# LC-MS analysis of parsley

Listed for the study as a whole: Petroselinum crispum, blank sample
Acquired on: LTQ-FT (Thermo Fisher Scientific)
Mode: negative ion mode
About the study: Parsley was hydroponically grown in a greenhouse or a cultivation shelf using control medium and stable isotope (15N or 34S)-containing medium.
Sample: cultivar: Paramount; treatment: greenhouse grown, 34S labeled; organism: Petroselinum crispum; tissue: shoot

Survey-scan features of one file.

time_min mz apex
12.55 690.6844 2.4e4
12.55 1137.2975 2.3e4
12.55 1153.3994 2.3e4
12.55 552.5520 2.2e4
12.55 593.1575 2.1e4
12.55 993.3622 2.0e4
12.55 727.2142 1.9e4
12.55 179.0564 1.9e4
12.55 1351.4585 1.8e4
12.55 1397.4670 1.7e4
12.59 225.0618 4.6e4
12.59 345.1041 4.3e4
12.59 1105.3072 4.2e4
12.59 881.2538 4.1e4
12.59 845.2775 3.3e4
12.59 729.2299 3.2e4
12.59 637.1948 3.1e4
12.59 377.0858 2.4e4
12.59 736.7283 2.3e4
12.59 209.0664 1.8e4
12.59 1105.0737 1.8e4
12.59 706.2411 1.7e4
12.59 417.1252 1.7e4
12.62 1183.3853 7.6e4
12.62 1245.3997 6.8e4
12.62 1215.3892 6.1e4
12.62 603.1251 4.7e4
12.62 713.2358 4.3e4
12.62 943.2547 2.5e4
12.62 863.2893 2.1e4
12.62 1143.3698 1.8e4
12.66 1173.3796 7.9e4
12.66 165.0409 6.8e4
12.66 1021.3319 4.7e4
12.66 1023.3480 4.1e4
12.66 517.1638 3.7e4
12.66 1013.3413 3.5e4
12.66 1085.3626 3.2e4
12.66 581.6220 3.1e4
12.66 1011.3261 3.0e4
12.66 650.0430 2.9e4
12.66 526.2265 2.9e4
12.66 613.9278 2.5e4
12.66 736.7119 2.1e4
12.66 480.4689 2.1e4
12.66 1083.3474 1.9e4
12.66 552.5418 1.9e4
12.66 690.6701 1.8e4
12.66 917.2623 1.6e4
12.69 750.2522 3.9e4
12.69 1171.2794 2.5e4
12.69 242.0522 1.8e4
12.69 861.2958 1.8e4
12.73 748.2361 7.5e4
12.73 667.1091 7.1e4
12.73 880.2786 4.0e4
12.73 770.1609 3.5e4
12.73 720.2421 3.2e4
12.73 526.2322 2.2e4
12.73 1011.2422 2.0e4
12.73 313.1145 1.8e4
12.73 480.4740 1.6e4
12.73 1009.2256 1.6e4
12.76 718.2260 4.6e4
12.79 507.0725 2.5e4
12.79 652.1348 1.7e4
12.83 521.1729 5.3e4
12.83 449.1516 2.3e4
12.83 568.1734 1.9e4
12.83 812.1718 1.8e4
12.87 1250.4191 5.1e4
12.87 811.2361 3.1e4
12.87 878.2637 2.1e4
12.87 346.0995 1.9e4
12.87 475.0460 1.6e4
12.91 519.1572 6.4e4
12.91 650.1192 3.7e4
12.91 688.2157 2.8e4
12.91 447.1361 2.0e4
12.91 771.2410 1.8e4
12.94 847.1725 9.3e4
12.94 609.1891 8.9e4
12.94 505.0568 5.7e4
12.94 207.0513 4.4e4
12.94 859.2808 3.5e4
12.94 992.2361 3.3e4
12.94 921.2950 3.2e4
12.94 439.0864 3.0e4
12.94 861.2734 2.5e4
12.94 274.1048 2.2e4
12.94 581.5844 1.8e4
12.94 578.0985 1.8e4
12.94 267.0725 1.7e4
12.94 650.0051 1.6e4
12.98 616.2213 7.6e4
12.98 1031.3067 7.1e4
12.98 689.1903 6.9e4
12.98 781.2033 5.3e4
12.98 958.3374 4.9e4
12.98 1061.3204 4.8e4
12.98 1250.3926 3.8e4
12.98 951.3049 3.5e4
12.98 535.1525 3.1e4
12.98 1300.4561 2.8e4
12.98 699.2209 2.7e4
12.98 1123.3205 2.5e4
12.98 581.5972 2.2e4
12.98 526.2074 2.0e4
12.98 650.0191 2.0e4
12.98 849.2746 1.8e4
13.01 1161.3807 2.9e4
13.04 1014.3176 2.3e4
13.04 672.2005 2.0e4
13.12 480.4569 2.1e4
13.15 404.1101 3.6e4
13.15 404.1122 2.3e4
13.15 379.0833 1.8e4
13.19 729.1907 2.9e4
13.19 1413.4671 2.5e4
13.19 387.1211 2.0e4
13.22 729.2100 8.2e4
13.22 729.2544 3.3e4
13.22 581.6096 3.2e4
13.22 387.1089 2.8e4
13.22 526.2236 2.7e4
13.22 404.0972 2.4e4
13.22 613.9195 2.4e4
13.22 387.1074 2.1e4
13.22 145.8496 2.1e4
13.22 480.4650 2.1e4
13.22 552.5292 1.9e4
13.25 683.2094 5.9e4
13.25 727.2155 4.2e4
13.29 729.2000 3.0e4
13.29 681.2107 2.0e4
13.29 426.1259 1.7e4
13.32 377.0861 4.4e4
13.32 207.0511 4.2e4
13.32 526.2128 2.9e4
13.32 613.9112 2.2e4
13.32 768.2425 2.0e4
13.32 733.2074 2.0e4
13.32 552.5219 1.9e4
13.36 1233.4016 9.7e4
13.36 207.0514 5.1e4
13.36 1061.3202 4.2e4
13.36 1074.3299 3.0e4
13.36 533.1370 2.0e4
13.36 813.1930 2.0e4
13.36 773.2199 1.8e4
13.39 1075.3253 3.8e4
13.39 904.2660 3.6e4
13.39 566.1578 3.2e4
13.39 441.0722 3.0e4
13.39 690.6589 2.3e4
13.39 579.1785 1.9e4
13.39 1245.3874 1.8e4
13.42 551.1835 8.5e4
13.42 933.2941 7.2e4
13.42 591.1782 6.3e4
13.42 781.2032 5.3e4
13.42 191.0542 5.1e4
13.42 908.2726 3.0e4
13.42 650.0315 3.0e4
13.42 1123.3177 2.6e4
13.42 845.2784 2.5e4
13.42 736.6992 2.2e4
13.42 373.1353 2.1e4
13.45 711.2201 5.6e4
13.45 783.1882 4.5e4
13.45 1053.3365 4.0e4
13.45 439.0863 2.1e4
13.45 533.1514 1.9e4
13.45 399.1146 1.9e4
13.45 893.3023 1.9e4
13.45 779.1853 1.8e4
13.48 1379.4574 6.3e4
13.48 581.6248 4.1e4
13.48 480.4775 2.8e4
13.48 713.2352 2.4e4
13.48 552.5446 2.4e4
13.48 565.1620 2.2e4
13.48 985.2915 1.9e4
13.48 442.0399 1.9e4
13.48 439.0765 1.7e4
13.48 1447.4214 1.6e4
13.51 192.0590 8.5e4
13.51 531.1571 5.9e4
13.51 385.1235 4.5e4
13.51 526.2310 4.5e4
13.51 613.9338 3.6e4
13.51 526.2380 3.4e4
13.51 534.1663 2.8e4
13.51 613.9434 2.4e4
13.51 943.2545 2.1e4
13.51 603.1252 2.0e4
13.55 925.2436 6.8e4
13.55 503.1619 5.5e4
13.55 1267.3601 4.9e4
13.55 191.0579 3.6e4
13.55 581.6316 3.2e4
13.55 650.0561 3.2e4
13.55 693.2091 2.4e4
13.55 526.2448 2.4e4
13.58 1105.3056 8.6e4
13.58 581.6189 5.7e4
13.58 526.2257 5.2e4
13.58 650.0444 4.7e4
13.58 613.9275 4.3e4
13.58 690.6708 3.7e4
13.58 736.7141 3.6e4
13.58 480.4682 3.3e4
13.58 552.5358 2.9e4
13.58 442.0335 2.4e4
13.58 1007.3283 2.4e4
13.58 850.0513 2.3e4
13.58 502.3062 2.2e4
13.58 789.3346 2.0e4
13.58 409.2910 1.8e4
13.58 510.9989 1.8e4
13.58 920.8879 1.7e4
13.61 381.1037 2.0e4
13.61 736.7342 2.0e4
13.65 526.2112 5.4e4
13.65 581.5998 5.3e4
13.65 650.0212 5.1e4
13.65 613.9106 3.9e4
13.65 690.6458 3.8e4
13.65 480.4553 3.5e4
13.65 552.5203 3.2e4
13.65 442.0201 2.1e4
13.65 409.2789 2.1e4
13.65 789.3157 1.9e4
13.65 502.2926 1.8e4
13.68 421.0754 9.4e4
13.68 179.0556 2.8e4
13.68 667.2294 2.0e4
13.68 947.2709 2.0e4
13.72 605.1567 8.3e4
13.72 650.0352 3.4e4
13.72 690.6601 2.8e4
13.72 723.2187 2.5e4
13.72 442.0282 2.2e4
13.72 993.2091 1.9e4
13.72 409.2856 1.7e4
13.72 1065.3351 1.6e4
13.75 629.1016 2.8e4
13.75 1093.3055 2.8e4
13.75 971.2147 2.3e4
13.75 545.1722 2.3e4
13.78 179.0558 6.4e4
13.78 751.1901 4.3e4
13.78 409.0755 3.4e4
13.78 612.1893 3.3e4
13.78 863.2870 3.0e4
13.78 736.6820 1.6e4
13.82 371.1196 7.7e4
13.82 179.0563 5.8e4
13.82 637.2195 3.3e4
13.82 697.2399 3.1e4
13.85 489.1826 7.0e4
13.85 781.2018 6.2e4
13.85 387.1145 5.3e4
13.85 439.0861 4.9e4
13.85 341.1091 4.8e4
13.85 519.1931 2.0e4
13.88 893.2979 8.7e4
13.88 609.1884 5.6e4
13.88 491.1621 1.6e4
13.91 799.2113 7.7e4
13.91 457.0967 7.6e4
13.91 401.0930 5.6e4
13.91 433.1200 4.1e4
13.91 267.0724 3.3e4
13.91 477.1464 3.0e4
13.91 389.1299 2.3e4
13.91 613.9516 2.2e4
13.91 581.1938 1.7e4
13.91 807.2613 1.7e4
13.91 1025.3394 1.7e4
13.94 961.2644 8.5e4
13.94 563.1828 7.2e4
13.94 771.2402 4.9e4
13.94 813.2510 4.5e4
13.94 1219.4100 3.8e4
13.94 945.2930 3.6e4
13.94 857.2775 3.5e4
13.94 353.1090 3.0e4
13.94 603.1247 3.0e4
13.94 625.2194 2.8e4
13.94 845.2768 2.3e4
13.94 383.0834 2.1e4
13.94 205.0357 1.6e4
13.98 1109.3608 9.5e4
13.98 815.2671 8.3e4
13.98 1107.3451 6.9e4
13.98 947.3089 6.9e4
13.98 1123.3405 4.7e4
13.98 1147.3409 3.0e4
13.98 650.0655 2.5e4
13.98 547.1517 2.1e4
13.98 985.2880 1.7e4
14.02 769.2243 7.8e4
14.02 841.2453 6.8e4
14.02 779.2086 6.1e4
14.02 649.1829 5.1e4
14.02 526.2395 4.4e4
14.02 581.6344 4.4e4
14.02 522.0878 4.4e4
14.02 737.2351 4.2e4
14.02 650.0564 3.8e4
14.02 443.1042 3.4e4
14.02 613.9434 3.3e4
14.02 473.1514 3.3e4
14.02 1225.3713 3.2e4
14.02 480.4830 3.1e4
14.02 812.2396 3.0e4
14.02 607.1726 2.9e4
14.02 690.6838 2.9e4
14.02 736.7261 2.7e4
14.02 346.0559 2.7e4
14.02 941.2604 2.7e4
14.02 552.5504 2.7e4
14.02 1381.3254 2.5e4
14.02 1249.3735 2.3e4
14.02 442.0444 2.1e4
14.02 850.0666 2.0e4
14.02 811.2343 1.9e4
14.02 941.2981 1.9e4
14.02 799.2709 1.9e4
14.02 931.2757 1.9e4
14.02 945.2550 1.7e4
14.02 789.3504 1.7e4
14.02 471.0989 1.6e4
14.05 603.1413 9.5e4
14.05 617.1205 8.6e4
14.05 513.1097 8.5e4
14.05 838.1323 5.6e4
14.05 497.1147 5.3e4
14.05 739.2139 5.1e4
14.05 646.1568 5.0e4
14.05 914.2719 4.2e4
14.05 635.2035 3.7e4
14.05 952.2502 3.4e4
14.05 928.2509 2.6e4
14.05 871.2553 2.5e4
14.05 912.2755 2.2e4
14.05 765.1933 2.1e4
14.05 599.1577 2.0e4
14.05 737.1992 1.8e4
14.05 295.1036 1.7e4
14.08 471.1356 9.2e4
14.08 484.1044 8.0e4
14.08 306.0767 7.8e4
14.08 261.0731 4.6e4
14.08 615.1559 4.2e4
14.08 482.1085 3.9e4
14.08 617.1519 3.9e4
14.08 437.1049 3.4e4
14.08 613.1404 3.3e4
14.08 633.1879 3.2e4
14.08 581.6421 2.6e4
14.08 526.2487 2.4e4
14.08 644.1613 2.3e4
14.08 427.1095 2.2e4
14.08 397.0625 2.0e4
14.08 570.1524 1.8e4
14.08 574.1362 1.7e4
14.08 133.0141 1.6e4
14.08 561.1669 1.6e4
14.11 581.6181 3.2e4
14.11 650.1877 3.0e4
14.11 637.2194 3.0e4
14.11 650.0413 2.9e4
14.11 480.4704 2.3e4
14.11 736.7107 2.0e4
14.11 552.5364 1.9e4
14.14 517.1409 7.8e4
14.14 783.2025 2.1e4
14.18 637.1829 4.6e4
14.29 645.1881 1.6e4
14.37 379.0519 3.0e4
14.57 445.0025 9.0e4
14.57 649.0291 4.6e4
14.57 707.1880 2.8e4
14.57 991.1447 1.9e4
14.61 787.1171 7.7e4
14.61 749.1614 2.6e4
14.66 1129.2330 2.5e4
14.66 374.9972 2.4e4
14.69 887.2505 5.6e4
14.77 717.1127 1.8e4
14.85 203.0200 5.9e4
14.94 445.1198 2.8e4
15.02 515.1254 3.0e4
15.02 647.1076 1.8e4
15.06 647.2037 2.5e4
15.11 685.1827 2.5e4
15.11 533.1724 2.0e4
15.44 441.0722 1.9e4
